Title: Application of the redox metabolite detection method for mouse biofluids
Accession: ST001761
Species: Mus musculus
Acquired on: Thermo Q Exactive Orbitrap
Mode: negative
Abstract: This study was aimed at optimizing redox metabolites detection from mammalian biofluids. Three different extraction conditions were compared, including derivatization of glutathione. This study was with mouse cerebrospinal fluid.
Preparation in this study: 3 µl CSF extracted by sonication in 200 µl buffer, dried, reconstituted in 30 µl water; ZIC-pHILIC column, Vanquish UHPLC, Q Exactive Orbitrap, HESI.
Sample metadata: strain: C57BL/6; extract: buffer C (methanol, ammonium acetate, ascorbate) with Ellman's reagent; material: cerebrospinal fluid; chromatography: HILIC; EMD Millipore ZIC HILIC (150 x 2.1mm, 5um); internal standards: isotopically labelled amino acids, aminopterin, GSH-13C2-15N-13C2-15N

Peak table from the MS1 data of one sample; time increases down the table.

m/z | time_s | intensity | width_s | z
121.041 | 148 | 6.8e4 | 11 | -
149.036 | 148 | 5.7e4 | 6 | -
165.067 | 148 | 5.6e4 | 9 | -
94.006 | 148 | 5.2e4 | 14 | -
196.011 | 148 | 4.9e4 | 12 | -
171.996 | 148 | 4.7e4 | 9 | -
257.981 | 148 | 4.4e4 | 7 | -
121.998 | 148 | 4.0e4 | 8 | -
434.996 | 148 | 3.9e4 | 3 | -
137.024 | 148 | 3.3e4 | 27 | -
96.985 | 148 | 3.2e4 | 17 | -
249.150 | 149 | 6.8e4 | 87 | -
185.082 | 149 | 5.3e4 | 39 | -
75.009 | 149 | 5.0e4 | 62 | -
228.932 | 149 | 3.2e4 | 11 | -
180.999 | 151 | 3.5e4 | 6 | -
179.000 | 152 | 1.5e5 | 11 | -
394.965 | 152 | 9.2e4 | 5 | -
663.985 | 152 | 5.4e4 | 9 | -
127.040 | 152 | 3.2e4 | 9 | -
178.983 | 154 | 1.8e5 | 6 | -
148.999 | 154 | 1.2e5 | 53 | -
426.955 | 154 | 8.2e4 | 15 | -
185.118 | 154 | 3.8e4 | 21 | -
224.083 | 154 | 3.5e4 | 18 | -
237.052 | 154 | 3.4e4 | 9 | -
221.183 | 154 | 3.2e4 | 3 | -
292.986 | 155 | 1.0e5 | 11 | -
238.064 | 155 | 3.4e4 | 11 | -
306.019 | 155 | 2.5e5 | 12 | 1
148.988 | 155 | 1.1e5 | 11 | -
381.956 | 155 | 9.8e4 | 12 | -
381.961 | 155 | 9.4e4 | 11 | -
236.048 | 155 | 8.8e4 | 15 | -
215.956 | 155 | 7.5e4 | 21 | -
518.959 | 155 | 7.4e4 | 13 | -
179.056 | 155 | 5.3e4 | 11 | -
786.956 | 155 | 4.8e4 | 8 | -
180.034 | 155 | 4.3e4 | 14 | -
184.998 | 155 | 4.0e4 | 14 | -
121.998 | 155 | 3.7e4 | 9 | -
136.040 | 155 | 3.6e4 | 20 | -
191.108 | 155 | 3.4e4 | 15 | -
337.991 | 157 | 6.3e5 | 14 | 1
764.974 | 157 | 4.6e5 | 12 | 1
403.963 | 157 | 1.7e5 | 15 | 1
350.009 | 157 | 1.0e5 | 12 | -
171.012 | 157 | 9.5e4 | 14 | -
573.999 | 157 | 7.1e4 | 11 | -
200.002 | 157 | 6.0e4 | 14 | -
222.970 | 157 | 5.6e4 | 11 | -
135.045 | 157 | 4.9e4 | 65 | -
649.936 | 157 | 4.9e4 | 12 | -
170.991 | 157 | 4.1e4 | 15 | -
183.995 | 158 | 6.0e5 | 15 | -
151.040 | 158 | 3.3e5 | 20 | -
136.017 | 158 | 8.2e4 | 12 | -
119.050 | 158 | 4.7e4 | 42 | -
116.960 | 158 | 4.5e4 | 32 | -
152.035 | 158 | 3.6e4 | 30 | -
238.045 | 158 | 3.4e4 | 14 | -
627.954 | 160 | 1.8e5 | 14 | 1
410.960 | 160 | 1.1e5 | 15 | 1
148.988 | 160 | 1.1e5 | 11 | -
339.987 | 160 | 5.7e4 | 12 | -
443.956 | 160 | 5.6e4 | 12 | -
381.948 | 160 | 3.6e4 | 11 | -
100.040 | 160 | 3.5e4 | 8 | -
178.981 | 161 | 9.1e4 | 8 | -
185.003 | 161 | 6.8e4 | 29 | -
608.970 | 161 | 4.7e4 | 12 | -
149.009 | 161 | 4.1e4 | 17 | -
93.019 | 161 | 4.0e4 | 12 | -
194.007 | 161 | 3.6e4 | 14 | -
170.991 | 161 | 3.6e4 | 8 | -
258.921 | 161 | 3.2e4 | 11 | -
337.980 | 163 | 2.8e5 | 15 | -
249.023 | 163 | 2.6e5 | 11 | 1
149.000 | 163 | 2.2e5 | 39 | -
178.984 | 163 | 1.9e5 | 15 | -
137.036 | 163 | 1.1e5 | 60 | -
187.061 | 163 | 6.3e4 | 27 | -
224.986 | 163 | 6.3e4 | 17 | -
131.071 | 163 | 5.5e4 | 15 | -
188.939 | 163 | 4.7e4 | 20 | -
187.098 | 163 | 4.5e4 | 6 | -
173.018 | 163 | 4.4e4 | 17 | -
178.928 | 163 | 3.9e4 | 11 | -
169.123 | 163 | 3.4e4 | 12 | -
116.014 | 163 | 3.3e4 | 18 | -
561.970 | 164 | 1.0e5 | 15 | -
219.969 | 164 | 1.1e5 | 41 | -
139.994 | 164 | 9.5e4 | 20 | -
171.066 | 164 | 5.3e4 | 54 | -
125.061 | 164 | 4.3e4 | 11 | -
224.083 | 164 | 4.1e4 | 15 | -
199.097 | 164 | 3.5e4 | 18 | -
122.033 | 164 | 3.1e4 | 9 | -
224.986 | 166 | 4.8e4 | 5 | -
121.998 | 166 | 4.6e4 | 18 | -
169.984 | 166 | 4.4e4 | 18 | -
220.147 | 166 | 3.7e4 | 6 | -
135.971 | 167 | 5.8e5 | 12 | -
128.009 | 167 | 1.2e5 | 15 | -
394.965 | 167 | 9.3e4 | 5 | -
169.998 | 167 | 6.6e4 | 6 | -
508.946 | 167 | 6.6e4 | 21 | -
222.992 | 167 | 5.2e4 | 8 | -
198.954 | 167 | 4.9e4 | 9 | -
338.983 | 167 | 4.7e4 | 9 | -
93.001 | 167 | 3.9e4 | 24 | -
562.973 | 167 | 3.6e4 | 12 | -
339.976 | 167 | 3.2e4 | 12 | -
445.926 | 169 | 4.9e4 | 15 | 1
126.012 | 169 | 3.6e5 | 17 | -
384.963 | 169 | 2.9e5 | 14 | 1
407.002 | 169 | 7.3e4 | 20 | 1
123.009 | 169 | 4.9e4 | 21 | -
126.905 | 169 | 4.6e4 | 9 | -
134.047 | 169 | 4.0e4 | 15 | -
305.212 | 169 | 3.7e4 | 40 | -
111.045 | 169 | 3.7e4 | 15 | -
298.156 | 169 | 3.3e4 | 13 | -
170.991 | 170 | 4.1e4 | 8 | -
244.985 | 170 | 4.0e4 | 6 | -
447.004 | 170 | 3.7e4 | 9 | -
149.097 | 170 | 3.6e4 | 6 | -
182.964 | 170 | 3.5e4 | 12 | -
105.976 | 170 | 3.4e4 | 6 | -
115.040 | 172 | 2.5e5 | 21 | -
83.014 | 172 | 1.5e5 | 12 | -
173.002 | 172 | 9.9e4 | 15 | -
533.992 | 172 | 9.6e4 | 12 | 1
324.949 | 172 | 5.5e4 | 19 | -
222.993 | 172 | 5.3e4 | 12 | -
444.927 | 172 | 4.4e4 | 15 | -
173.046 | 172 | 3.9e4 | 12 | -
115.004 | 172 | 3.8e4 | 11 | -
386.959 | 172 | 3.8e4 | 15 | -
151.005 | 172 | 3.3e4 | 9 | -
394.965 | 173 | 1.8e5 | 5 | -
442.932 | 173 | 2.3e5 | 15 | -
178.984 | 173 | 2.3e5 | 27 | -
95.980 | 173 | 1.7e5 | 147 | -
310.003 | 173 | 1.5e5 | 13 | 1
399.943 | 173 | 1.4e5 | 20 | 1
183.102 | 173 | 5.3e4 | 12 | -
107.050 | 173 | 4.9e4 | 15 | -
131.991 | 173 | 3.7e4 | 11 | -
298.943 | 173 | 3.5e4 | 5 | -
163.985 | 173 | 3.2e4 | 18 | -
448.965 | 175 | 5.1e5 | 42 | -
199.961 | 175 | 1.0e5 | 20 | -
714.928 | 175 | 9.5e4 | 30 | -
222.971 | 175 | 5.7e4 | 6 | -
121.003 | 175 | 4.7e4 | 6 | -
241.145 | 175 | 4.3e4 | 3 | -
239.140 | 175 | 4.1e4 | 5 | -
266.013 | 175 | 3.7e4 | 9 | -
287.970 | 175 | 3.4e4 | 21 | -
166.041 | 175 | 3.3e4 | 20 | -
108.022 | 175 | 3.2e4 | 8 | -
574.918 | 175 | 3.2e4 | 17 | -
179.992 | 176 | 2.0e5 | 61 | -
398.951 | 176 | 1.8e5 | 20 | -
165.992 | 176 | 1.2e5 | 61 | -
244.946 | 176 | 1.0e5 | 15 | -
98.025 | 176 | 5.5e4 | 39 | -
443.935 | 176 | 4.0e4 | 15 | -
306.956 | 176 | 4.0e4 | 18 | -
109.041 | 176 | 3.6e4 | 14 | -
227.021 | 176 | 3.3e4 | 5 | -
235.943 | 176 | 3.3e4 | 3 | -
448.979 | 178 | 3.7e4 | 5 | -
284.956 | 178 | 1.1e5 | 42 | -
179.003 | 178 | 9.4e4 | 17 | -
221.800 | 178 | 6.8e4 | 9 | -
121.998 | 178 | 5.7e4 | 12 | -
150.998 | 178 | 5.0e4 | 27 | -
484.927 | 178 | 4.2e4 | 14 | -
173.018 | 178 | 3.6e4 | 6 | -
178.928 | 178 | 3.5e4 | 15 | -
224.978 | 179 | 4.2e5 | 42 | -
179.989 | 179 | 2.4e5 | 70 | -
105.936 | 179 | 1.5e5 | 18 | -
306.964 | 179 | 9.6e4 | 43 | -
218.985 | 179 | 8.5e4 | 42 | -
368.966 | 179 | 7.5e4 | 17 | -
222.993 | 179 | 6.0e4 | 4 | -
84.009 | 179 | 6.0e4 | 63 | -
170.991 | 179 | 5.9e4 | 21 | -
121.004 | 179 | 5.4e4 | 6 | -
327.180 | 179 | 5.3e4 | 4 | -
313.164 | 179 | 4.6e4 | 5 | -
105.976 | 179 | 4.3e4 | 14 | -
225.796 | 179 | 4.1e4 | 11 | -
149.097 | 179 | 3.2e4 | 6 | -
224.986 | 181 | 9.3e4 | 5 | -
411.811 | 181 | 4.5e4 | 10 | -
267.925 | 181 | 3.5e4 | 5 | -
352.007 | 181 | 3.4e4 | 5 | -
172.991 | 181 | 3.3e4 | 15 | -
409.813 | 181 | 3.2e4 | 11 | -
223.798 | 182 | 8.2e4 | 11 | -
136.994 | 182 | 4.9e5 | 72 | -
122.995 | 182 | 3.4e5 | 67 | -
132.929 | 182 | 2.3e5 | 15 | -
133.994 | 182 | 1.4e5 | 51 | -
262.974 | 182 | 1.3e5 | 42 | -
148.988 | 182 | 1.2e5 | 14 | -
151.993 | 182 | 1.2e5 | 48 | -
123.009 | 182 | 1.1e5 | 9 | -
133.087 | 182 | 8.4e4 | 46 | -
146.926 | 182 | 7.3e4 | 12 | -
212.835 | 182 | 7.0e4 | 13 | -
92.022 | 182 | 6.9e4 | 40 | -
196.867 | 182 | 6.7e4 | 15 | -
145.123 | 182 | 5.7e4 | 22 | -
365.995 | 182 | 5.5e4 | 3 | -
179.006 | 182 | 5.4e4 | 9 | -
136.040 | 182 | 4.8e4 | 12 | -
220.147 | 182 | 4.4e4 | 9 | -
313.913 | 182 | 4.4e4 | 15 | -
351.003 | 182 | 3.2e4 | 4 | -
379.992 | 184 | 7.1e4 | 15 | -
130.931 | 184 | 4.4e5 | 15 | -
114.936 | 184 | 2.6e5 | 15 | -
116.934 | 184 | 1.5e5 | 14 | -
194.869 | 184 | 1.0e5 | 12 | -
130.017 | 184 | 5.5e4 | 36 | -
90.971 | 184 | 5.2e4 | 10 | -
266.151 | 184 | 5.0e4 | 10 | -
145.051 | 184 | 4.9e4 | 30 | -
216.830 | 184 | 4.6e4 | 11 | -
194.007 | 184 | 4.3e4 | 9 | -
320.880 | 184 | 4.1e4 | 9 | -
224.083 | 184 | 4.0e4 | 9 | -
446.938 | 184 | 3.7e4 | 11 | -
113.061 | 184 | 3.5e4 | 10 | -
238.127 | 184 | 3.1e4 | 3 | -
336.057 | 185 | 4.1e4 | 9 | -
378.988 | 185 | 5.0e5 | 15 | -
150.002 | 185 | 4.2e5 | 75 | -
122.007 | 185 | 3.1e5 | 57 | -
480.891 | 185 | 1.8e5 | 15 | 1
123.902 | 185 | 1.6e5 | 21 | -
165.997 | 185 | 1.5e5 | 69 | -
449.970 | 185 | 1.2e5 | 34 | -
107.934 | 185 | 1.1e5 | 12 | -
178.980 | 185 | 9.0e4 | 12 | -
214.833 | 185 | 8.2e4 | 13 | -
125.900 | 185 | 8.2e4 | 15 | -
311.915 | 185 | 7.9e4 | 18 | -
171.998 | 185 | 6.8e4 | 12 | -
193.992 | 185 | 5.3e4 | 9 | -
500.921 | 185 | 5.1e4 | 21 | -
269.212 | 185 | 4.2e4 | 4 | -
287.997 | 187 | 9.7e4 | 18 | -
178.999 | 187 | 1.6e5 | 21 | -
183.984 | 187 | 1.3e5 | 18 | -
121.983 | 187 | 1.1e5 | 66 | -
135.002 | 187 | 8.5e4 | 51 | -
726.865 | 187 | 6.0e4 | 10 | -
203.834 | 187 | 5.0e4 | 12 | -
151.001 | 187 | 5.0e4 | 12 | -
367.359 | 187 | 4.9e4 | 7 | -
116.014 | 187 | 4.8e4 | 18 | -
121.998 | 187 | 4.4e4 | 7 | -
387.957 | 187 | 3.7e4 | 15 | -
127.076 | 187 | 3.4e4 | 9 | -
124.994 | 188 | 4.4e5 | 9 | -
291.983 | 188 | 2.8e5 | 15 | -
292.975 | 188 | 1.8e5 | 13 | 1
178.986 | 188 | 1.6e5 | 6 | -
180.996 | 188 | 1.4e5 | 43 | -
154.967 | 188 | 8.7e4 | 7 | -
125.036 | 188 | 7.0e4 | 10 | -
162.993 | 188 | 7.0e4 | 53 | -
224.986 | 188 | 6.3e4 | 7 | -
250.145 | 188 | 5.8e4 | 9 | -
182.976 | 188 | 5.6e4 | 18 | -
238.977 | 188 | 4.5e4 | 15 | -
195.004 | 190 | 3.3e5 | 73 | -
148.988 | 190 | 1.2e5 | 13 | -
199.982 | 190 | 1.1e5 | 33 | -
179.003 | 190 | 9.1e4 | 6 | -
262.919 | 190 | 7.3e4 | 13 | -
75.009 | 190 | 5.9e4 | 10 | -
270.252 | 190 | 5.0e4 | 7 | -
353.200 | 190 | 3.3e4 | 4 | -
382.003 | 190 | 3.2e4 | 9 | -
694.894 | 191 | 4.9e4 | 10 | -
142.963 | 191 | 4.4e5 | 9 | -
461.908 | 191 | 3.2e5 | 25 | -
153.975 | 191 | 9.0e4 | 13 | -
458.875 | 191 | 7.5e4 | 13 | -
172.143 | 191 | 4.4e4 | 22 | -
283.256 | 191 | 4.3e4 | 4 | -
369.976 | 191 | 4.2e4 | 6 | -
370.930 | 191 | 4.2e4 | 7 | -
117.056 | 193 | 1.1e5 | 24 | -
301.995 | 193 | 1.0e5 | 19 | -
154.087 | 193 | 8.2e4 | 9 | -
118.041 | 193 | 6.2e4 | 10 | -
152.967 | 193 | 5.3e4 | 12 | -
161.046 | 193 | 4.4e4 | 6 | -
130.023 | 193 | 3.8e4 | 6 | -
260.923 | 194 | 5.5e5 | 20 | -
216.933 | 194 | 2.8e5 | 27 | -
177.997 | 194 | 2.0e5 | 22 | -
426.914 | 194 | 1.5e5 | 3 | -
309.280 | 194 | 4.3e4 | 4 | -
410.932 | 194 | 4.1e4 | 9 | -
149.994 | 196 | 1.9e5 | 54 | -
96.977 | 196 | 1.4e5 | 10 | -
151.989 | 196 | 1.2e5 | 18 | -
246.989 | 196 | 1.1e5 | 9 | -
204.976 | 196 | 9.1e4 | 10 | -
212.974 | 196 | 7.5e4 | 10 | -
71.014 | 196 | 5.9e4 | 40 | -
371.066 | 196 | 5.9e4 | 4 | -
413.942 | 196 | 3.6e4 | 3 | -
294.179 | 196 | 3.4e4 | 4 | -
236.002 | 196 | 3.3e4 | 6 | -
392.986 | 197 | 3.3e5 | 21 | 1
178.985 | 197 | 2.3e5 | 33 | -
462.900 | 197 | 1.5e5 | 7 | -
184.978 | 197 | 1.1e5 | 9 | -
153.959 | 197 | 1.0e5 | 18 | -
414.920 | 197 | 9.1e4 | 21 | -
166.985 | 197 | 7.6e4 | 7 | -
235.121 | 197 | 7.5e4 | 6 | -
137.967 | 197 | 6.3e4 | 6 | -
672.910 | 197 | 6.1e4 | 13 | -
340.963 | 197 | 4.0e4 | 4 | -
111.009 | 199 | 2.7e5 | 30 | -
886.858 | 199 | 1.2e5 | 10 | -
230.994 | 199 | 9.5e4 | 15 | -
280.236 | 199 | 7.4e4 | 6 | -
307.961 | 199 | 4.5e4 | 7 | -
276.988 | 199 | 4.4e4 | 6 | -
270.252 | 199 | 4.1e4 | 4 | -
384.013 | 199 | 4.1e4 | 3 | -
298.047 | 199 | 3.8e4 | 7 | -
184.952 | 200 | 3.5e5 | 9 | -
152.982 | 200 | 3.4e5 | 10 | -
85.029 | 200 | 1.9e5 | 24 | -
242.004 | 200 | 9.0e4 | 12 | -
450.915 | 200 | 6.9e4 | 7 | -
260.002 | 200 | 6.1e4 | 4 | -
488.912 | 200 | 4.9e4 | 4 | -
167.994 | 202 | 6.3e5 | 19 | -
184.953 | 202 | 3.5e5 | 9 | -
96.999 | 202 | 1.7e5 | 10 | -
258.977 | 202 | 7.3e4 | 4 | -
122.002 | 203 | 5.3e5 | 58 | -
426.898 | 203 | 2.3e5 | 10 | -
490.881 | 203 | 2.1e5 | 4 | -
431.932 | 203 | 1.9e5 | 9 | -
186.004 | 203 | 1.7e5 | 10 | -
147.030 | 203 | 1.5e5 | 81 | -
169.014 | 203 | 1.3e5 | 12 | -
172.954 | 203 | 1.3e5 | 4 | -
404.929 | 203 | 1.2e5 | 7 | -
552.935 | 203 | 1.0e5 | 9 | -
427.044 | 203 | 8.6e4 | 4 | -
321.975 | 203 | 7.2e4 | 6 | -
412.967 | 203 | 7.1e4 | 3 | -
235.018 | 203 | 6.4e4 | 7 | -
375.940 | 203 | 6.2e4 | 15 | -
385.946 | 203 | 6.0e4 | 4 | -
876.869 | 205 | 4.4e5 | 15 | 1
168.966 | 205 | 3.8e5 | 27 | -
226.018 | 205 | 1.9e5 | 6 | -
183.995 | 205 | 1.7e5 | 4 | -
426.703 | 205 | 9.7e4 | 10 | -
250.145 | 205 | 8.8e4 | 6 | -
427.177 | 205 | 6.5e4 | 10 | -
448.919 | 206 | 4.5e5 | 15 | 1
693.096 | 206 | 4.6e4 | 7 | -
151.999 | 206 | 4.1e5 | 18 | -
120.009 | 206 | 2.8e5 | 60 | -
106.736 | 206 | 2.4e5 | 16 | -
413.954 | 206 | 1.7e5 | 9 | -
105.976 | 206 | 1.3e5 | 13 | -
274.954 | 206 | 9.2e4 | 4 | -
323.981 | 206 | 7.2e4 | 4 | -
308.959 | 207 | 1.4e5 | 13 | -
153.007 | 208 | 5.4e5 | 19 | -
844.896 | 208 | 3.4e5 | 10 | -
384.943 | 208 | 2.5e5 | 12 | -
184.972 | 208 | 2.0e5 | 6 | -
93.035 | 208 | 1.9e5 | 115 | -
183.066 | 208 | 1.6e5 | 16 | -
183.953 | 208 | 1.5e5 | 7 | -
105.019 | 208 | 1.2e5 | 135 | -
139.981 | 208 | 9.7e4 | 9 | -
254.220 | 208 | 8.6e4 | 6 | -
275.013 | 208 | 6.3e4 | 4 | -
262.962 | 209 | 1.1e5 | 6 | -
